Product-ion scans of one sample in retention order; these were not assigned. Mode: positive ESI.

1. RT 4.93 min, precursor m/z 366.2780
over 30%	138.0704, 81.0475
5 to 30%	95.0643, 156.0821
up to 5%	93.0753, 88.0247, 269.8508, 105.0019

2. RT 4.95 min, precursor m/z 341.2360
over 30%	135.0477, 107.0521, 163.0417
5 to 30%	91.0591, 119.0512, 130.0717, 208.1196, 117.0783, 240.1039, 128.0641, 77.0420, 115.0559, 145.1099, 171.0428, 189.0619, 152.0711, 141.0677, 147.0531

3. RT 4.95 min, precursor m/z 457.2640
over 30%	198.0325, 457.2636, 169.0301, 343.1594, 298.1202, 349.1924, 367.1853, 372.1922, 245.0936, 197.0278
5 to 30%	163.0461, 113.0632, 135.0455, 317.0941, 199.0348, 199.0746, 274.1487, 121.0705

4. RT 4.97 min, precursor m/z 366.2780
over 30%	138.0705, 81.0473
5 to 30%	139.0713, 156.0848, 82.0514, 142.0650, 95.0884, 106.0840, 131.0794
up to 5%	154.1674, 160.0880, 81.0719, 95.0610, 135.0385, 287.8526, 117.9751, 324.3297, 234.0430

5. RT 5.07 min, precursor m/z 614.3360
over 30%	614.3398
5 to 30%	419.2127, 397.2252, 551.3374, 287.1504, 331.1708, 375.2050, 488.1945, 510.1573, 314.2962, 273.1436, 257.1458, 397.7147, 361.1904, 465.1878
up to 5%	314.2097, 415.1212, 447.2818

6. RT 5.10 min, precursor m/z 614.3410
over 30%	614.3419
5 to 30%	375.2066, 602.6487, 331.1758, 233.0917, 435.2302, 157.1007, 200.1063, 320.1559, 89.0626, 303.1434, 105.0771, 419.2263, 539.7979, 479.2724, 520.7468, 553.3359, 199.1036

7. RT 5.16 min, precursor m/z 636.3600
over 30%	636.3526
5 to 30%	315.1750, 287.1511, 551.2925, 463.2740, 507.2715
up to 5%	316.1860, 611.3311, 185.0824, 183.0640, 133.0850, 365.3098, 620.2776, 211.1568, 221.1069, 139.0778, 308.0875, 331.1814

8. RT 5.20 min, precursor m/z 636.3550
over 30%	636.3516
5 to 30%	243.1247, 353.1821, 287.1513
up to 5%	351.2902, 463.2692, 483.7248, 294.1142, 527.7301, 170.0898, 112.0600, 214.1021, 225.1289, 406.3569, 112.0513, 214.1285, 140.0736, 193.0849

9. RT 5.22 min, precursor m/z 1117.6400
over 30%	1117.6440
up to 5%	595.3301

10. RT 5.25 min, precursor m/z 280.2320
over 30%	95.0880, 81.0729, 67.0574, 79.0573
5 to 30%	91.0578, 93.0728, 77.0405, 109.1053, 96.0925, 65.0418, 121.1068, 82.0766, 131.0922, 119.0869, 107.0876, 68.0627, 105.0742, 94.0796

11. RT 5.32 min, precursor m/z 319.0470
over 30%	88.0249
5 to 30%	116.0565, 149.9108, 90.0214, 171.0918, 171.0181
up to 5%	260.9088, 229.0327, 185.9307, 161.0657, 221.8819, 226.0877, 150.0218, 97.1017, 132.9046, 167.9202, 59.9890, 239.0366

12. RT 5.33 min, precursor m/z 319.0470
over 30%	88.0248
5 to 30%	116.0573, 127.0565, 90.0220, 148.0269, 84.9438
up to 5%	117.0620, 263.1728, 149.9054, 149.9178, 128.0581, 140.9453, 145.9600, 81.0345, 112.9820, 100.9599, 122.0704, 300.3110

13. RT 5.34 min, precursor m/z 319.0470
over 30%	88.0254, 127.0575, 116.0547
5 to 30%	128.0612, 59.9939, 178.8652, 116.1086, 90.0209, 190.9387, 77.0454
up to 5%	150.9190, 117.0721, 149.9100, 175.0477, 265.0204, 283.8855, 89.0279, 155.0906

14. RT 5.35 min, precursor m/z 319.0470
over 30%	127.0570, 88.0228, 116.0558
5 to 30%	128.0608, 129.0613, 90.0219
up to 5%	59.9906, 145.0696, 169.1036, 88.0901, 246.0935, 125.9928, 89.0246, 96.1016, 207.1180

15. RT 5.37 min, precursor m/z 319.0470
over 30%	127.0573
5 to 30%	128.0626, 145.0698, 88.0249, 147.0301
up to 5%	126.0502, 78.0442, 129.0696, 117.0735, 117.1201

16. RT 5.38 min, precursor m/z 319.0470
over 30%	127.0571
5 to 30%	128.0616, 145.0687, 88.0279, 171.0169
up to 5%	116.0556, 77.0425, 221.8723, 129.0651, 149.9134, 115.0588, 229.0875, 101.0442

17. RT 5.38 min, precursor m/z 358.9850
over 30%	116.0565, 127.0569
5 to 30%	128.0589, 213.9633, 117.0591, 177.9730
up to 5%	145.0676, 211.9673, 179.9827, 118.0513, 210.9612, 128.0691, 126.0494, 115.0542

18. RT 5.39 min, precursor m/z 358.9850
over 30%	116.0562, 88.0245
5 to 30%	127.0574
up to 5%	59.9922, 117.0596, 128.0611

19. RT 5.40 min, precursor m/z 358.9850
over 30%	116.0557, 127.0575
5 to 30%	128.0621, 148.0278, 143.0510, 229.9812
up to 5%	211.9709, 145.0670, 177.9769, 210.9570, 117.0677, 126.0459, 118.0540

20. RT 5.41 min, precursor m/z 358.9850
over 30%	116.0560, 88.0241
5 to 30%	127.0571
up to 5%	59.9934, 117.0588, 118.0488, 128.0652

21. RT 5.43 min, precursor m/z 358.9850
over 30%	116.0559, 88.0242
5 to 30%	127.0587
up to 5%	59.9913, 89.0278, 128.0646, 118.0555, 117.0573, 90.0219

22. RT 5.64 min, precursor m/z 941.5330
over 30%	941.5372
up to 5%	595.3251

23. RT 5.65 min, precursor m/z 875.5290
over 30%	105.0730, 225.1311
5 to 30%	133.0905, 89.0618, 121.0688, 131.0870, 147.0856, 106.0751
up to 5%	373.2175, 226.1390, 227.1292, 297.1821, 165.0964, 129.0733, 324.9779, 122.0698, 189.0914, 209.1399

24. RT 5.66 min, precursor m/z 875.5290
over 30%	105.0725, 225.1314
5 to 30%	89.0618, 133.0904, 121.0671, 131.0864, 106.0744, 269.1658
up to 5%	103.0560, 373.2202, 87.0462, 177.1139, 226.1315, 165.0960, 147.0838, 299.1672, 209.1280, 223.1196

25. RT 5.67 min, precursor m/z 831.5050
over 30%	105.0734, 147.0835
5 to 30%	89.0637, 133.0906, 225.1307, 121.0677, 149.0982, 131.0871, 226.1392, 223.1150, 269.1634
up to 5%	103.0587, 87.0464, 91.0573, 148.0881, 79.0571, 173.0992, 207.1206

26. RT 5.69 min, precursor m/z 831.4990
over 30%	105.0729
5 to 30%	225.1327, 133.0902, 89.0636, 147.0844, 121.0674, 131.0871, 226.1344, 103.0575
up to 5%	87.0479, 106.0754, 149.0931, 177.1132, 90.0648, 148.0911, 79.0581

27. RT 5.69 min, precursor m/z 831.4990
over 30%	105.0728
5 to 30%	225.1321, 133.0897, 89.0634, 147.0841, 106.0755, 121.0667, 131.0905
up to 5%	103.0573, 79.0564, 91.0567, 165.0927, 269.1602

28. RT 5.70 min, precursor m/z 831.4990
over 30%	105.0728, 225.1322
5 to 30%	89.0621, 133.0915, 147.0840, 121.0675, 131.0892
up to 5%	269.1582, 106.0742, 226.1349, 135.0811, 103.0581, 91.0569, 87.0473, 251.1525

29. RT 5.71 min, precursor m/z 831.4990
over 30%	105.0732, 225.1320
5 to 30%	89.0620, 133.0907, 131.0876, 106.0746, 121.0698, 147.0830
up to 5%	226.1361, 103.0595, 87.0467, 269.1629

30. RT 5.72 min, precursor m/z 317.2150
over 30%	127.0583
5 to 30%	128.0624, 262.1840, 88.0785, 89.0859, 106.0906, 91.0624, 208.1237
up to 5%	79.0586, 101.9442, 145.0721, 146.0787, 298.3153, 117.0746, 159.0930, 174.0208, 271.1087

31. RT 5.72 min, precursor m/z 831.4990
over 30%	105.0722
5 to 30%	225.1306, 89.0622, 133.0904, 121.0689, 87.0464, 131.0882, 147.0826
up to 5%	129.0730, 226.1384, 193.1207, 79.0564, 373.2188, 269.1495, 251.1479, 223.1100, 327.1780

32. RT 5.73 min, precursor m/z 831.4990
over 30%	105.0731, 225.1310
5 to 30%	89.0633, 133.0897, 147.0840, 121.0671, 131.0869, 103.0576
up to 5%	226.1423, 106.0762, 129.0681, 165.0935, 119.0539, 269.1623, 87.0499, 149.1000, 191.1131, 90.0681

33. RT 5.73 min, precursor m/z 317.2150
over 30%	127.0571
5 to 30%	128.0643, 145.0650, 200.8744, 147.0310
up to 5%	260.8920, 238.1194, 117.0697, 276.9095, 258.8986, 209.0249, 117.0786, 130.8336, 202.0735, 210.8909

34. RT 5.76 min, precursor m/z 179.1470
over 30%	91.0572, 79.0572, 93.0717
5 to 30%	81.0382, 77.0410, 67.0581, 77.0956, 80.0628, 115.0564, 81.0734, 65.0365, 95.0912, 117.0701, 116.0674, 78.0488, 96.0906, 164.0629, 111.0863

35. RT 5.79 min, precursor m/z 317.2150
over 30%	127.0565
5 to 30%	128.0628, 126.0544
up to 5%	127.0809, 118.0774, 258.8804, 129.1675, 215.0430, 303.0971, 134.9078, 258.8939, 207.1317, 220.1073, 317.2127, 276.8985

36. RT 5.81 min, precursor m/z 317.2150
over 30%	127.0569
5 to 30%	128.0597, 70.0674, 258.8960, 298.3092, 213.1211, 106.0889, 276.8954, 147.9273, 216.0600, 91.0628, 103.0536, 161.1359
up to 5%	121.1036, 212.8826, 130.0710, 102.0900, 145.0687

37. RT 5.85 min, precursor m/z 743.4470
over 30%	105.0730
5 to 30%	225.1316, 89.0627, 133.0885, 121.0671, 106.0763, 103.0583, 147.0866
up to 5%	251.1474, 226.1321, 87.0444, 131.0875, 135.0854

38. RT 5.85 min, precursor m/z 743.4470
over 30%	105.0729
5 to 30%	225.1321, 89.0619, 133.0901, 121.0663, 131.0888, 147.0855, 106.0766
up to 5%	129.0715, 103.0586, 226.1336, 90.0664, 269.1585

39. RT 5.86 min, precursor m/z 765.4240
over 30%	765.4238
up to 5%	419.2293, 243.1246, 199.0976, 287.1505, 331.1756, 435.2246, 155.0709, 200.1057, 171.0662, 347.1723, 271.1570

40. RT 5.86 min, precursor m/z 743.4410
over 30%	105.0729
5 to 30%	225.1319, 89.0632, 106.0777, 121.0685, 133.0902, 131.0890
up to 5%	147.0842, 103.0569, 226.1341, 149.0992, 79.0563

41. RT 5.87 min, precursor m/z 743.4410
over 30%	105.0731
5 to 30%	225.1316, 89.0620, 121.0678, 133.0886, 106.0764
up to 5%	147.0832, 226.1327, 131.0887, 129.0725, 269.1568, 103.0570, 424.2490, 79.0565, 148.0859, 270.1552, 77.0408

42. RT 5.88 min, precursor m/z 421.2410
over 30%	221.0602, 146.9854, 321.1505
5 to 30%	120.9645, 141.0921, 203.0483, 322.1499, 147.0130
up to 5%	222.0749, 161.0701, 105.0706, 120.1307, 274.0977, 282.1319, 70.0704, 143.1349, 147.9860, 157.0176

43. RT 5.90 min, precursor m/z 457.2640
over 30%	388.1939, 198.0317, 389.1942, 163.0437, 113.0617, 161.0671, 457.2622
5 to 30%	274.0779, 107.0527, 199.0368, 343.1645, 246.0931, 313.0964, 129.0336, 197.0207, 173.0340, 198.0958, 169.0326

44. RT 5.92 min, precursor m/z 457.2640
over 30%	388.1926, 457.2685, 198.0328, 113.0595, 343.1570, 169.0312, 389.1970, 173.0254
5 to 30%	163.0408, 135.0500, 197.0244, 199.0450, 129.0314, 147.0555, 245.0820, 275.0905, 298.1299, 317.0993

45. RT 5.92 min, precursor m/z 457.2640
over 30%	388.1921, 457.2659, 198.0336, 113.0621, 343.1603, 169.0286, 173.0249, 389.1989, 245.0862
5 to 30%	299.1328, 163.0451, 135.0470, 119.0543, 199.0372, 91.0564, 226.1006, 298.1208, 275.0957

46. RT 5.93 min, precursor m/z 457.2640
over 30%	388.1877, 457.2603, 198.0307, 343.1542, 135.0496
5 to 30%	389.1954, 163.0449, 298.1179, 173.0222, 169.0295, 299.1222, 245.0851, 197.0263, 274.0819, 271.0948, 129.0365, 199.0419, 367.1862

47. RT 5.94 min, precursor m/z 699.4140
over 30%	105.0734
5 to 30%	225.1329, 121.0687, 89.0627, 133.0912, 106.0767, 147.0846, 131.0895, 77.0391
up to 5%	103.0562, 226.1326, 132.0912, 87.0455, 252.1430, 91.0566, 302.2140, 209.0848, 269.1570

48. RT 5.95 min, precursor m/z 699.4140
over 30%	105.0733, 225.1333
5 to 30%	121.0670, 131.0866, 226.1380
up to 5%	133.0893, 147.0854, 106.0784, 89.0660, 103.0572, 89.0553, 91.0578

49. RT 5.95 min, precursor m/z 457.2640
over 30%	388.1883, 457.2609, 389.1944, 198.0301, 245.0843
5 to 30%	169.0278, 343.1571, 135.0457, 299.1309, 275.0906, 367.1940, 199.0448, 300.1252, 344.1578, 298.1257, 171.0467, 196.1313, 390.1901

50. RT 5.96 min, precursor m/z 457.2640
over 30%	388.1913, 198.0319, 457.2574
5 to 30%	389.1949, 113.0592, 275.0985, 169.0292, 343.1549, 245.0795, 197.0222, 215.0280, 344.1715, 163.0421, 215.1157, 390.1936, 107.0841, 114.0660, 274.0870

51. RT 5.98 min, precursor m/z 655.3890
over 30%	105.0732
5 to 30%	121.0685, 225.1327, 147.0836, 133.0881, 89.0630, 106.0740, 131.0885, 103.0588
up to 5%	119.0904, 165.0925, 251.1443, 77.0376

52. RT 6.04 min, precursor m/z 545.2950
over 30%	545.2958
5 to 30%	127.0387, 111.0449, 156.0781, 199.1024
up to 5%	215.0941, 441.2063, 243.1185, 112.0543, 349.1660, 113.0632, 441.2458, 186.0923, 147.0544, 98.0359, 139.0755, 350.1617, 199.0883

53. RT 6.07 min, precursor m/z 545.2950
over 30%	545.2977
5 to 30%	127.0389, 111.0433, 441.2285, 83.0125, 199.0990, 156.0839, 186.0940, 429.1443
up to 5%	116.0491, 215.0838, 142.0653, 443.2363, 133.0827, 248.1171, 125.0593, 382.1023, 130.0623

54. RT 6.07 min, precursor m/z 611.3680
over 30%	105.0731
5 to 30%	89.0627, 121.0671, 225.1341, 147.0825, 103.0562
up to 5%	91.0575, 131.0885, 106.0790, 79.0612, 149.0930, 133.0912, 165.0941, 260.1108, 145.0680, 107.0486, 226.1308, 225.1771

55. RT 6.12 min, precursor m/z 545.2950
over 30%	545.2961
5 to 30%	127.0391, 111.0455, 199.1003, 156.0810, 186.0905, 215.0932
up to 5%	98.0362, 441.2327, 142.0610, 155.0699, 112.0524, 95.0511, 248.1321, 441.2510, 234.9975, 53.0017, 243.1337

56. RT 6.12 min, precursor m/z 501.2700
over 30%	501.2734
5 to 30%	324.1427, 233.0901, 250.0880, 255.2387, 116.0489, 111.0422, 171.0658, 83.0096, 142.0638, 265.1647, 398.1865, 84.0219, 68.0239
up to 5%	143.0619, 172.1006, 351.2086, 227.1461

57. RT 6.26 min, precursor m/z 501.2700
over 30%	501.2682
5 to 30%	142.0646, 397.2079
up to 5%	396.1964, 381.1737, 112.0526, 305.1400, 291.1448, 95.0495, 155.0749, 68.0254, 263.1131, 292.1370, 248.1135, 127.0412, 382.1817, 199.1035, 265.1230

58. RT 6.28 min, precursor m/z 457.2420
over 30%	457.2423
5 to 30%	324.1485, 281.1284, 261.1168, 105.0725, 352.1594, 310.1314, 249.1134, 282.1554, 155.0812, 248.1139, 320.2016, 454.6685, 247.1194
up to 5%	202.0930, 203.0906, 125.0013, 263.1152

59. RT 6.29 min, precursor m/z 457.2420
over 30%	457.2416
5 to 30%	263.1057, 337.1537, 179.0680, 339.1552, 201.1423, 353.2063, 233.1036, 174.1083, 260.0825, 135.0486, 140.0859, 204.0147, 282.1382, 149.0963, 167.0646, 388.1851, 174.8464

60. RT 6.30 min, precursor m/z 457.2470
over 30%	262.1125, 324.1551, 270.0690, 263.1123, 248.1257, 233.1050
5 to 30%	172.0823, 315.1248, 352.1625, 133.1049, 281.1158, 149.0249, 230.1267, 98.0367, 105.0727, 201.9701, 158.0328, 186.0548

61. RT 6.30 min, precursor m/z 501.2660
over 30%	501.2697
5 to 30%	441.3103, 111.0473, 116.0581, 213.0887, 260.0622, 299.1391, 244.1037, 98.0417, 302.0923, 117.0433, 171.0674, 172.1140, 112.0523, 176.0328, 253.0433, 299.0662, 396.1920

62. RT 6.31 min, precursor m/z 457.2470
over 30%	457.2419
5 to 30%	263.1118, 352.1633, 306.0901, 324.1556, 233.0995, 172.0525, 297.1191, 353.1624, 309.1538, 282.1364, 298.3167, 57.0731, 389.1586, 325.1500, 292.1360, 300.1273, 311.1050

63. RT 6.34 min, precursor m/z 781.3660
over 30%	781.3640
5 to 30%	184.0736
up to 5%	461.7918, 282.0920, 640.3625, 173.1018, 328.1938, 357.2303, 721.3546, 286.1513, 547.3956, 260.1241, 337.2878, 154.0813, 249.0798, 435.2245, 664.3353, 206.0755

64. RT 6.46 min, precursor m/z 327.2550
over 30%	209.8808, 227.8868
5 to 30%	327.2519, 212.8727, 211.8763, 245.8912, 159.0755, 210.8777, 247.8700, 149.0513, 132.9039, 131.0892, 162.0562
up to 5%	97.0310, 229.2200, 186.0725, 212.0464, 228.7531

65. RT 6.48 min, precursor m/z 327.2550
over 30%	209.8770
5 to 30%	227.8944, 245.8956, 81.0726, 119.0052, 263.9046, 261.9219, 229.8928, 210.8822, 229.8793, 153.0801, 227.1084, 226.8975, 157.0535, 211.8832
up to 5%	186.0585, 210.8907, 98.0744

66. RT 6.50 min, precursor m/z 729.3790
over 30%	729.3752, 497.2766
5 to 30%	498.2750, 409.2314, 255.0836, 325.1368, 727.4670, 273.0938, 654.7531, 569.3121, 167.0389, 214.1221
up to 5%	275.1100, 101.0680, 271.1611, 601.3342, 497.5634, 642.3761

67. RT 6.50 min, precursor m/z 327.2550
over 30%	209.8765
5 to 30%	245.9013, 227.8905, 228.8961, 77.0470
up to 5%	144.0885, 252.9635, 129.0781, 253.9512, 211.8763, 141.0764, 229.8947, 196.0804, 226.8935, 250.9023, 265.0172, 105.0388, 134.1052

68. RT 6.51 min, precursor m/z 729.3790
over 30%	729.3784, 497.2803, 273.1008
5 to 30%	255.0871, 325.1307, 664.8398, 727.4626, 498.2781, 654.7106, 243.1132, 409.2034, 156.0773, 570.3041, 483.2743, 410.2325, 641.3510
up to 5%	499.4123, 214.1258

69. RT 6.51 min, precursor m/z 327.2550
over 30%	209.8781, 227.8875
5 to 30%	210.8797, 211.8811, 228.8916, 171.0192, 120.0503
up to 5%	87.0487, 246.9700, 291.2105, 272.1512, 223.9398, 92.9866, 207.0138, 207.0263, 211.8920, 131.0906, 168.9296

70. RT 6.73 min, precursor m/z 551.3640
over 30%	551.3635
5 to 30%	465.2528
up to 5%	466.2583, 199.0987, 425.2129, 254.0885, 287.1547, 479.2596, 237.0718, 111.0450, 215.0962, 454.2345, 171.0639, 418.1780, 127.0373, 184.1148, 253.0849, 244.1337

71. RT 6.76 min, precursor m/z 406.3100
over 30%	138.0696
5 to 30%	81.0483, 157.0823, 139.0717, 95.0635
up to 5%	156.0776, 68.0473, 139.8980, 278.3008, 124.0529, 120.0812, 319.8506, 96.0662, 139.0573, 251.0406, 311.1238

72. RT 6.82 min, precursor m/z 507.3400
over 30%	507.3367
5 to 30%	421.2316
up to 5%	155.0708, 243.1274, 214.1123, 171.0666, 200.1080, 422.2375, 142.0663, 381.1913, 382.2000, 112.0591, 414.2065, 423.2390, 270.9713, 381.2131, 170.0959, 186.0915

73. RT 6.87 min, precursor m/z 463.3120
over 30%	463.3090
5 to 30%	377.2012, 337.1642, 156.0770, 111.0457
up to 5%	112.0489, 127.0409, 378.2010, 199.1011, 133.0671, 145.1049, 280.2192, 88.0214, 142.0613, 159.1203, 186.0846, 283.2081, 79.0581

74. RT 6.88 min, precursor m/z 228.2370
over 30%	228.2388
5 to 30%	130.1279, 116.1134, 102.0963, 104.9626, 184.1755, 172.0912, 116.0999, 165.0748, 158.1666, 121.0718, 157.1048, 202.0898, 95.0931
up to 5%	92.8781

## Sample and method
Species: Bacillus velezensis and Gaeumannomyces graminis
Mass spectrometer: Xevo G2 Q-Tof
Preparation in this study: Extracts from agar cultures analysed by LC-MS on a Xevo G2 Q-Tof, centroid data; three injections per sample.
Sample: setting: co-culture zone, pathogen side; treatment: co-culture with G. graminis
Title: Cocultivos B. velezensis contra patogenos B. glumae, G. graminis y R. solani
